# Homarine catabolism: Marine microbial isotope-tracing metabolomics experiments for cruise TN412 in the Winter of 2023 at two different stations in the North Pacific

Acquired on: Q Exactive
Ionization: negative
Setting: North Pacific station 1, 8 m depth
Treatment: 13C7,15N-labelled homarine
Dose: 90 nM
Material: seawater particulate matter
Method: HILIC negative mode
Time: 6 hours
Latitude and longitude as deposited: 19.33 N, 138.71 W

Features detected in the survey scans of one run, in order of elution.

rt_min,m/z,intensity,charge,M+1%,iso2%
5.36,135.030,1.5e5,-,-,-
5.36,139.062,7.6e4,-,-,-
5.39,180.077,6.2e4,-,-,-
5.41,134.046,1.3e5,-,-,-
5.44,61.027,7.2e4,-,-,-
5.47,92.032,1.3e5,-,-,-
5.48,122.035,5.2e5,-,-,-
5.48,96.008,1.1e5,-,-,-
5.48,112.051,8.3e4,-,-,-
5.48,193.073,6.7e4,-,-,-
5.48,132.019,6.4e4,-,-,-
5.48,93.018,6.2e4,-,-,-
5.48,179.093,5.9e4,-,-,-
5.50,178.062,6.5e4,-,-,-
5.51,136.051,6.6e5,-,-,-
5.51,188.094,1.3e5,-,-,-
5.51,148.062,1.2e5,-,-,-
5.51,187.073,8.6e4,-,-,-
5.53,116.034,5.9e4,-,-,-
5.54,61.017,3.0e5,-,-,-
5.54,122.966,6.1e4,-,-,-
5.57,61.004,6.1e4,-,-,-
5.61,124.051,4.3e5,-,-,-
5.61,159.030,6.8e4,-,-,-
5.61,93.028,6.7e4,-,-,-
5.62,226.073,5.7e4,-,-,-
5.67,81.045,6.6e5,-,-,-
5.68,149.054,7.3e4,-,-,-
5.70,207.066,8.2e4,-,-,-
5.71,61.017,1.2e5,-,-,-
5.74,61.001,4.0e5,-,-,-
5.77,189.089,7.8e4,-,-,-
5.77,112.039,6.1e4,-,-,-
5.79,61.001,2.6e5,-,-,-
5.79,123.067,1.7e5,-,-,-
5.79,61.036,8.1e4,-,-,-
5.82,242.105,7.0e4,-,-,-
5.82,158.035,6.5e4,-,-,-
5.85,76.987,3.1e5,-,-,-
5.85,214.081,1.7e5,-,-,-
5.85,61.998,9.9e4,-,-,-
5.85,96.044,8.1e4,-,-,-
5.85,223.074,6.5e4,-,-,-
5.85,61.027,6.4e4,-,-,-
5.90,210.950,2.6e5,-,-,-
5.91,125.071,7.9e4,-,-,-
5.91,122.054,6.8e4,-,-,-
5.91,224.094,6.8e4,-,-,-
5.91,61.978,6.0e4,-,-,-
5.91,124.059,5.8e4,-,-,-
5.93,146.965,6.1e5,-,-,-
5.94,111.055,6.0e5,-,-,-
5.94,62.984,1.7e5,-,-,-
5.94,151.070,6.3e4,-,-,-
5.94,152.082,5.7e4,-,-,-
5.94,64.018,5.7e4,-,-,-
5.94,211.952,5.7e4,-,-,-
5.96,211.946,2.5e5,-,-,-
5.97,61.027,7.4e4,-,-,-
5.99,273.077,1.5e5,-,-,-
6.02,161.913,5.7e4,-,-,-
6.03,147.030,1.2e5,-,-,-
6.03,196.062,1.1e5,-,-,-
6.03,170.047,5.8e4,-,-,-
6.11,61.002,2.1e5,-,-,-
6.12,214.081,1.6e5,-,-,-
6.14,61.036,8.2e4,-,-,-
6.14,241.085,7.1e4,-,-,-
6.20,252.100,6.6e4,-,-,-
6.20,131.060,5.8e4,-,-,-
6.21,61.017,1.4e5,-,-,-
6.21,239.140,7.3e4,-,-,-
6.23,107.060,6.1e4,-,-,-
6.25,122.071,1.1e5,-,-,-
6.25,160.070,7.4e4,-,-,-
6.25,154.087,7.4e4,-,-,-
6.25,205.073,7.1e4,-,-,-
6.25,129.045,5.8e4,-,-,-
6.26,93.028,6.4e4,-,-,-
6.28,91.039,1.0e5,-,-,-
6.29,143.057,5.8e4,-,-,-
6.37,123.067,1.5e5,-,-,-
6.37,170.047,8.4e4,-,-,-
6.37,176.093,6.7e4,-,-,-
6.40,71.013,4.1e5,-,-,-
6.40,144.060,9.9e4,-,-,-
6.43,115.029,9.9e4,-,-,-
6.44,119.024,2.2e5,-,-,-
6.44,228.089,1.5e5,-,-,-
6.44,214.081,1.4e5,-,-,-
6.44,223.074,9.6e4,-,-,-
6.44,215.105,8.7e4,-,-,-
6.44,155.035,7.8e4,-,-,-
6.44,192.089,7.3e4,-,-,-
6.44,119.043,7.3e4,-,-,-
6.44,188.082,7.2e4,-,-,-
6.44,108.032,6.6e4,-,-,-
6.44,238.128,6.2e4,-,-,-
6.44,179.093,6.0e4,-,-,-
6.46,215.094,7.5e4,-,-,-
